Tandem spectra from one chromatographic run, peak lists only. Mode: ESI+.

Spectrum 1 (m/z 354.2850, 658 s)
(103.0521,999), (175.0428,813), (337.2179,401), (336.3582,101), (309.2590,42), (267.0691,23)

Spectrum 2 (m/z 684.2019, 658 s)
(359.0288,999), (341.0181,612), (149.0449,427), (225.0428,406), (221.0842,386), (285.0097,372), (355.0699,333), (299.0618,223), (239.0950,188), (281.0510,155), (400.9837,139), (167.0557,94), (324.9874,70), (418.9943,66), (429.0881,61), (223.0637,47), (342.9987,38), (266.9992,32), (493.6509,28), (227.0199,25), (167.1998,24), (385.6815,24)

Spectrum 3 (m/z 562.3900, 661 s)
(517.3580,999), (487.3508,736), (544.4087,733), (545.4292,511), (554.2919,158), (502.4867,148), (499.3351,138), (475.2315,109), (413.4070,101), (505.2712,93), (431.3660,90), (432.5126,90), (481.3805,90), (526.4972,86), (471.2175,86), (448.3829,80), (527.2439,79), (495.7249,78), (425.2129,77), (185.0964,72), (488.2688,72), (489.4529,72)

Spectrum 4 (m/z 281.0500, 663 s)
(263.1692,999), (245.1746,205), (264.1400,106), (221.0724,102), (235.1781,87), (123.0950,79), (193.1673,62), (249.1371,58), (207.1722,54), (105.0575,54), (239.8520,53), (135.1450,51), (223.1913,50), (111.0725,39), (217.2159,36), (167.0953,35), (204.0070,31), (239.0683,31), (206.1558,29), (149.1285,29), (210.1789,26), (155.1734,24)

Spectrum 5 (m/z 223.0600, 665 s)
(206.9676,999), (176.9881,181), (205.1635,134), (163.1130,33), (209.0759,31), (187.1425,23)

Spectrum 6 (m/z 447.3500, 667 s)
(289.0955,999), (431.1393,764), (391.2528,645), (141.1018,617), (307.1544,429), (429.4136,193), (311.2355,87), (99.1246,86), (430.2530,83), (148.9984,75), (384.3176,61), (353.2992,54), (402.2364,42), (392.1694,39), (432.0799,37), (343.1466,36), (387.2573,36), (290.0536,29), (341.2416,28), (366.3814,27), (400.7993,25), (405.6666,25)

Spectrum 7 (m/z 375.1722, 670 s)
(319.1097,999), (375.1724,535), (263.0469,509)

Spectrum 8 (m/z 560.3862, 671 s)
(487.3568,999), (515.3885,663), (542.3459,485), (497.2986,345), (479.3888,233), (500.4451,212), (541.7026,144), (431.2737,130), (502.2964,129), (239.1001,121), (403.1133,115), (327.3750,115), (430.3077,106), (220.1982,104), (354.1346,96), (475.9967,85), (427.1320,84), (165.0606,83), (543.3644,74), (342.1496,72), (419.1688,69), (451.1169,68)

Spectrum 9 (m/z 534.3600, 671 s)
(433.2412,999), (377.1786,922), (376.1759,766), (432.2381,399), (489.3047,310), (375.1745,151), (534.3607,91), (488.3058,41), (431.2377,36), (419.1550,24), (404.1355,24), (195.0039,24), (282.2090,22), (498.5649,22), (414.3865,21), (131.0208,20)

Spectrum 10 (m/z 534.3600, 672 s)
(489.3443,999), (488.3943,460), (433.2914,196), (432.3100,135), (487.4397,42), (431.2733,24)

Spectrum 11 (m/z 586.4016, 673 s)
(487.3437,999), (569.5630,520), (431.3647,221), (568.3296,199), (523.3040,167), (526.5101,122), (541.4503,107), (545.1696,102), (528.2376,53), (351.2947,49), (463.4160,46), (486.3102,40), (337.3203,37), (255.1595,37), (542.7922,36), (221.8641,35), (481.4622,35), (525.3599,35), (480.2942,34), (505.4727,34), (393.3270,32), (392.3492,32)

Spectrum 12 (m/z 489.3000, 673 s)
(377.1782,999), (376.1755,611), (320.1133,459), (321.1154,454), (319.1078,168), (375.1712,133), (264.0507,103), (263.0453,47), (341.2188,36), (357.1305,36), (446.3181,32), (222.1289,32), (384.9708,31), (194.1697,29), (281.8917,27)

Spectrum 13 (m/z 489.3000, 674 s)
(433.2199,999), (432.1895,272), (377.1131,105), (376.1465,69), (431.1893,34)

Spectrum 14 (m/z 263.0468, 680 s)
(245.1452,999), (246.2325,162), (221.1788,143), (221.9641,137), (163.1918,97), (191.1782,95), (121.0949,94), (217.1538,92), (149.1366,86), (207.1371,83), (189.2131,82), (227.1737,79), (135.0370,79), (123.1314,75), (219.0551,70), (204.1020,65), (181.1264,51), (216.1881,51), (175.1486,50), (231.1416,47), (161.1087,45), (173.0366,44)

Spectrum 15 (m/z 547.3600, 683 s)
(502.3938,999), (529.3273,650), (362.3042,217), (515.2956,172), (442.2811,155), (538.6775,148), (530.4353,140), (501.4640,122), (489.2729,100), (487.3907,100), (488.3664,92), (484.3811,89), (511.2903,79), (449.2963,67), (512.5508,59), (469.6948,56), (504.4438,50), (371.1747,49), (365.3107,47), (208.1758,46), (471.1375,44), (459.4778,44)

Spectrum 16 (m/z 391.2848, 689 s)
(279.1063,999), (148.9775,906), (113.1100,288), (261.0629,194), (166.9557,180), (71.0572,117), (373.1980,102), (260.0577,30), (335.1981,23), (374.3378,21)

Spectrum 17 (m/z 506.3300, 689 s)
(377.1785,999), (376.1760,731), (433.2408,536), (432.2366,187), (155.0104,170), (375.1743,95), (321.1155,84), (320.1125,73), (489.3038,66), (265.2513,44), (100.1126,37), (109.1007,36), (220.8737,34), (166.9210,34), (237.7696,33), (439.7415,31), (482.3344,30)

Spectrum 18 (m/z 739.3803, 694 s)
(721.5211,999), (722.5719,496), (680.8943,282), (694.5673,263), (615.8945,248), (420.2778,206), (683.0920,199), (545.4330,187), (724.9307,187), (618.2826,185), (641.5837,175), (691.6278,164), (507.6830,152), (554.5563,150), (515.3591,138), (253.1569,138), (457.3709,127), (679.3837,121), (558.4547,113), (703.6162,111), (455.1606,109), (497.2764,103)

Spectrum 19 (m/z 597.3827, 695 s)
(579.2912,999), (552.4005,746), (580.1473,437), (355.0896,363), (537.3158,361), (534.4891,343), (541.3864,339), (544.3662,223), (510.0130,190), (357.0389,187), (561.3969,184), (553.5034,183), (391.4201,175), (383.7724,172), (311.1999,159), (549.5298,148), (570.5023,139), (507.4609,137), (533.4715,136), (195.0323,130), (521.5595,126), (556.1084,126)

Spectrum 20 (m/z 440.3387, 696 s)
(423.3542,999), (395.3399,144), (422.2839,141), (219.1686,126), (377.3488,76), (145.1187,68), (381.3317,62), (243.2463,61), (237.2611,57), (363.2859,50), (279.2278,39), (220.2089,37), (424.3289,33), (121.1337,28), (261.2703,25), (337.3583,25), (149.1750,24), (177.0832,23), (183.2305,23), (405.3037,22), (187.1778,22), (380.1551,20)

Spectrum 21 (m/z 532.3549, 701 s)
(375.1726,999), (431.2351,784), (487.2975,284), (532.3553,46), (319.1096,42)

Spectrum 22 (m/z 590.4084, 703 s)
(545.2460,999), (573.4299,695), (572.3912,639), (532.5232,295), (485.3401,260), (509.5082,236), (555.3451,227), (527.4135,221), (465.5308,214), (473.0466,170), (441.1346,163), (545.8527,155), (530.5394,135), (549.3445,122), (492.3122,121), (503.3802,119), (305.9983,118), (491.3266,90), (581.9490,86), (378.9849,78), (367.3672,77), (577.3680,75)

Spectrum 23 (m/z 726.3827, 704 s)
(708.6853,999), (664.5863,819), (601.3516,798), (663.4357,485), (666.4407,427), (628.4614,384), (709.8754,280), (581.4453,263), (541.4938,260), (513.2642,230), (690.3715,229), (540.3945,223), (693.2041,213), (667.4315,211), (488.3887,205), (483.5328,205), (487.4249,198), (605.4268,192), (452.5019,183), (570.3449,182), (351.2098,177), (404.1090,176)

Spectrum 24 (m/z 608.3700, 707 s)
(591.3807,999), (590.3107,639), (553.2902,361), (545.3188,261), (507.3026,217), (563.3860,216), (535.2780,200), (549.2368,189), (550.5622,163), (249.1511,142), (491.2565,122), (547.3034,115), (567.1360,99), (599.8217,92), (478.3191,92), (213.1894,86), (576.1495,83), (489.1148,83), (468.3674,83), (533.5190,81), (369.3468,81), (248.2999,80)

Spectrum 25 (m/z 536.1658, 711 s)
(299.0620,999), (281.0513,752), (149.0450,566), (415.0371,488), (344.9764,247), (359.0287,161), (221.0842,131), (167.0555,109), (341.0182,91), (223.0635,86), (378.1807,81), (377.1785,68), (434.2438,63), (326.9659,59), (239.0953,54), (147.0656,39), (225.0425,36), (476.8719,32), (376.1707,31), (503.1114,29), (433.2419,27), (490.3069,26)

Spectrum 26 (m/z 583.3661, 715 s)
(482.2484,999), (481.2565,485), (565.2848,484), (566.3030,462), (575.1828,410), (525.4311,390), (527.2313,263), (539.3114,204), (564.6001,190), (520.4659,187), (553.3161,184), (538.3409,171), (524.0644,141), (465.0328,125), (428.1396,124), (547.1592,116), (435.3479,107), (483.2915,106), (541.8980,102), (522.5582,100), (424.9715,96), (523.3440,85)

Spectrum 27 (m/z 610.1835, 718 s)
(355.0703,999), (285.0100,325), (221.0845,275), (299.0621,220), (149.0449,175), (239.0950,148), (281.0515,135), (400.9850,124), (415.0368,87), (418.9952,60), (344.9757,49), (266.9981,42), (225.0429,34), (167.0555,32)

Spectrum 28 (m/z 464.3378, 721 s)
(447.1547,999), (408.2090,878), (419.2605,433), (446.3871,399), (243.1851,294), (433.1540,180), (387.2433,177), (409.1442,139), (298.1609,129), (217.1980,116), (401.2058,115), (297.1518,115), (159.1644,98), (123.0687,74), (161.0356,73), (383.2336,68), (219.2253,67), (145.1378,66), (109.1385,65), (135.0807,62), (173.0882,60), (267.1902,58)

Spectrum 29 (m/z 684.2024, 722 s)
(359.0287,999), (341.0183,601), (149.0449,489), (225.0430,420), (285.0096,408), (221.0842,346), (355.0700,271), (239.0945,199), (299.0615,166), (400.9842,151), (281.0516,124), (167.0551,107), (324.9868,101), (418.9958,86), (223.0632,55), (266.9986,54), (429.0921,44), (100.1129,40), (207.0307,40), (425.1157,38), (343.0026,34), (349.7689,31)

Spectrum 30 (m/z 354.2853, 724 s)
(103.0523,999), (175.0190,758), (337.2430,335), (336.4014,114), (309.2322,44), (267.0541,30), (255.0877,20)

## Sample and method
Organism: Mus musculus
MS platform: LTQ Orbitrap Velos
Study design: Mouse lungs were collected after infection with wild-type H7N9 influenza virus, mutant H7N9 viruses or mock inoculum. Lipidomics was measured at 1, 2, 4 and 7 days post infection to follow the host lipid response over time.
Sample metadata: method: lipidomics LC-MS/MS positive mode, LTQ Orbitrap Velos; material: lung; time: 4 days
Study: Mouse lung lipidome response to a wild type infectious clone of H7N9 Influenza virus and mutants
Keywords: omics, lipidomics, H7N9
MassIVE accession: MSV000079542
